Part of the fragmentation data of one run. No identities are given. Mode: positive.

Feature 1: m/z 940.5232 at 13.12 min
86.0987 [6]
197.0865 [5]
283.1264 [5]
580.8578 [6]
745.4756 [17]
746.4829 [19]
780.5446 [7]
804.5549 [100]
805.5517 [51]
806.5694 [19]

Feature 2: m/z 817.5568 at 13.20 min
164.0088 [11]
184.0717 [100]
185.0777 [11]
216.9265 [9]
781.5348 [10]
782.5640 [8]
804.5756 [23]
805.5509 [16]
814.5322 [22]
815.5490 [16]

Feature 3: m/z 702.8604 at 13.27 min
158.9624 [15]
184.0726 [4]
200.9540 [7]
226.9512 [100]
227.9565 [4]
294.9352 [6]
362.9254 [20]
430.9123 [11]

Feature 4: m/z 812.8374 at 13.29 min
146.9843 [21]
164.0033 [13]
184.0710 [100]
200.9523 [36]
226.9502 [50]
336.9231 [78]
362.9224 [10]
404.9145 [36]
472.8943 [18]
540.8995 [9]

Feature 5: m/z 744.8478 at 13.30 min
158.9612 [7]
164.0023 [9]
184.0716 [11]
200.9504 [100]
202.9542 [11]
226.9498 [49]
270.9798 [7]
336.9262 [52]
404.9103 [11]
472.9066 [7]

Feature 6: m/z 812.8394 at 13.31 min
90.9775 [7]
98.9869 [7]
158.9667 [17]
184.0714 [100]
200.9529 [12]
226.9550 [30]
336.9259 [42]
404.9099 [10]
405.9082 [8]
620.8492 [8]

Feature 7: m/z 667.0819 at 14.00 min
540.0052 [12]
622.0289 [100]
623.0295 [12]

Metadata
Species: Mus musculus
MS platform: maXis 4G
Run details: material: esophagus; extract: methanol-water (7:3); treatment: vehicle
Title: Bile acids gavage experiment
